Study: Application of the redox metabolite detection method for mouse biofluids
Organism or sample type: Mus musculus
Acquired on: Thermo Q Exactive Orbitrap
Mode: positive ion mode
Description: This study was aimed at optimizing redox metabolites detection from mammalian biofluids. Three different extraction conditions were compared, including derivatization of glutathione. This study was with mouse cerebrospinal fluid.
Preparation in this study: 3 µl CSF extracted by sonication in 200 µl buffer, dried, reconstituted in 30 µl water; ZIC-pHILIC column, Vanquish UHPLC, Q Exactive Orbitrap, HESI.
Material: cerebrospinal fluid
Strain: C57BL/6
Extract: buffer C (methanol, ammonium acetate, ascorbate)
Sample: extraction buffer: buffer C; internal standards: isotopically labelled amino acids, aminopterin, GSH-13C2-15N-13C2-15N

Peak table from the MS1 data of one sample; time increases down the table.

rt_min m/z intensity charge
14.80 159.149 1.5e4 -
14.83 344.891 2.5e4 -
14.83 87.044 2.0e4 -
14.83 187.133 1.9e4 -
14.83 187.097 1.7e4 -
14.83 292.908 1.7e4 -
14.83 318.900 1.4e4 -
14.83 112.076 1.2e4 -
14.85 150.128 3.1e4 -
14.85 244.190 2.4e4 -
14.85 378.874 1.9e4 -
14.88 150.027 2.6e4 -
14.88 220.919 2.5e4 -
14.88 224.083 1.7e4 -
14.88 314.146 1.7e4 -
14.88 193.158 1.7e4 -
14.88 187.945 1.3e4 -
14.88 374.856 1.3e4 -
14.90 236.897 4.1e4 -
14.90 760.218 2.0e4 -
14.90 150.091 1.4e4 -
14.90 305.251 1.3e4 -
14.93 317.149 1.9e4 -
14.93 227.128 1.9e4 -
14.93 127.050 1.9e4 -
14.93 251.978 1.8e4 -
14.93 159.157 1.7e4 -
14.93 360.362 1.4e4 -
14.93 390.877 1.4e4 -
14.93 207.174 1.4e4 -
14.95 231.159 2.0e4 -
14.95 408.272 1.9e4 -
14.95 312.167 1.8e4 -
14.95 154.948 1.5e4 -
14.98 169.134 3.6e4 -
14.98 125.038 3.0e4 -
14.98 550.217 2.5e4 -
14.98 220.199 2.0e4 -
14.98 275.258 1.9e4 -
14.98 308.279 1.9e4 -
14.98 180.102 1.7e4 -
14.98 155.070 1.6e4 -
14.98 230.175 1.5e4 -
15.01 82.014 4.2e4 -
15.01 218.895 3.0e4 -
15.01 465.376 2.2e4 -
15.01 168.138 2.0e4 -
15.01 136.112 1.8e4 -
15.01 166.046 1.7e4 -
15.01 100.039 1.7e4 -
15.01 350.326 1.6e4 -
15.03 166.064 1.6e4 -
15.03 210.170 1.5e4 -
15.03 400.856 1.4e4 -
15.03 131.107 1.4e4 -
15.06 196.980 1.8e4 -
15.08 620.435 3.4e4 -
15.08 294.227 3.0e4 -
15.08 137.096 2.4e4 -
15.08 195.138 1.9e4 -
15.08 147.113 1.8e4 -
15.08 164.920 1.8e4 -
15.08 140.107 1.7e4 -
15.08 186.912 1.4e4 -
15.08 108.081 1.4e4 -
15.11 557.246 2.5e4 -
15.11 304.936 2.2e4 -
15.11 140.118 2.2e4 -
15.11 148.025 2.2e4 -
15.11 141.066 2.2e4 -
15.11 476.394 2.1e4 -
15.11 415.042 2.0e4 -
15.11 129.102 1.6e4 -
15.11 127.087 1.6e4 -
15.11 155.154 1.4e4 -
15.11 362.210 1.3e4 -
15.11 87.092 1.3e4 -
15.13 98.984 3.3e4 -
15.13 190.050 2.7e4 -
15.13 213.148 1.9e4 -
15.13 187.096 1.8e4 -
15.13 181.159 1.6e4 -
15.13 293.174 1.5e4 -
15.13 156.077 1.5e4 -
15.13 172.141 1.2e4 -
15.16 251.070 2.2e4 -
15.16 173.117 2.2e4 -
15.16 289.273 1.5e4 -
15.18 242.914 4.5e4 -
15.18 181.122 2.7e4 -
15.18 239.128 2.4e4 -
15.18 152.071 1.6e4 -
15.23 266.914 2.6e4 -
15.23 125.038 2.4e4 -
15.23 200.201 2.1e4 -
15.23 126.066 1.7e4 -
15.23 167.143 1.6e4 -
15.23 112.076 1.5e4 -
15.23 155.081 1.4e4 -
15.23 832.238 1.3e4 -
15.23 255.231 1.2e4 -
15.26 140.118 2.2e4 -
15.26 448.349 1.8e4 -
15.26 278.269 1.6e4 -
15.26 512.415 1.6e4 -
15.26 375.925 1.5e4 -
15.26 89.071 1.3e4 -
15.28 74.098 3.5e4 -
15.28 155.118 3.1e4 -
15.28 125.107 2.2e4 -
15.28 106.086 1.4e4 -
15.28 143.118 1.4e4 -
15.28 183.174 1.3e4 -
15.28 254.175 1.2e4 -
15.31 252.123 3.0e4 -
15.31 448.290 2.0e4 -
15.31 382.876 1.5e4 -
15.31 234.149 1.5e4 -
15.31 201.112 1.3e4 -
15.31 360.362 1.3e4 -
15.31 184.133 1.2e4 -
15.33 183.149 2.1e4 -
15.33 193.159 1.5e4 -
15.36 197.008 3.0e4 -
15.36 165.127 1.5e4 -
15.36 412.850 1.3e4 -
15.38 448.363 5.4e4 -
15.38 492.404 3.3e4 -
15.38 148.025 2.4e4 -
15.38 247.226 2.1e4 -
15.38 143.081 1.9e4 -
15.38 189.135 1.7e4 -
15.38 572.487 1.7e4 -
15.38 166.134 1.6e4 -
15.38 580.322 1.6e4 -
15.38 334.872 1.5e4 -
15.38 222.112 1.5e4 -
15.38 262.165 1.3e4 -
15.38 624.234 1.3e4 -
15.38 159.157 1.3e4 -
15.41 124.112 1.5e4 -
15.43 98.984 3.1e4 -
15.43 335.907 1.3e4 -
15.46 159.100 2.1e4 -
15.46 202.933 1.8e4 -
15.46 181.159 1.6e4 -
15.46 182.009 1.5e4 -
15.46 121.086 1.4e4 -
15.46 188.942 1.4e4 -
15.46 133.065 1.4e4 -
15.46 164.107 1.3e4 -
15.48 180.087 2.0e4 -
15.48 137.025 1.7e4 -
15.48 144.102 1.7e4 -
15.48 288.195 1.6e4 -
15.51 268.104 5.9e4 -
15.51 156.150 1.7e4 -
15.51 317.149 1.6e4 -
15.51 449.366 1.5e4 -
15.51 155.070 1.4e4 -
15.53 316.188 2.8e4 -
15.53 232.042 2.0e4 -
15.53 664.461 1.9e4 -
15.53 227.163 1.5e4 -
15.53 143.070 1.4e4 -
15.53 202.144 1.4e4 -
15.53 493.348 1.3e4 -
15.56 352.936 1.7e4 -
15.56 446.120 1.5e4 -
15.56 212.986 1.4e4 -
15.56 149.096 1.4e4 -
15.58 261.946 1.8e4 -
15.58 220.133 1.5e4 -
15.58 453.902 1.4e4 -
15.61 154.050 1.7e4 -
15.61 327.252 1.6e4 -
15.61 197.117 1.5e4 -
15.61 196.980 1.3e4 -
15.61 417.238 1.3e4 -
15.63 249.108 3.1e4 -
15.63 154.086 2.2e4 -
15.63 158.165 2.1e4 -
15.63 221.003 2.0e4 -
15.63 169.170 1.6e4 -
15.63 400.349 1.5e4 -
15.63 166.064 1.5e4 -
15.63 152.071 1.4e4 -
15.66 153.066 1.9e4 -
15.66 334.960 1.5e4 -
15.68 184.920 1.9e4 -
15.71 177.039 3.8e4 -
15.71 166.097 2.0e4 -
15.71 116.002 1.9e4 -
15.71 106.086 1.9e4 -
15.71 185.165 1.9e4 -
15.71 180.102 1.8e4 -
15.71 87.044 1.7e4 -
15.71 108.044 1.5e4 -
15.71 211.200 1.3e4 -
15.71 138.066 1.2e4 -
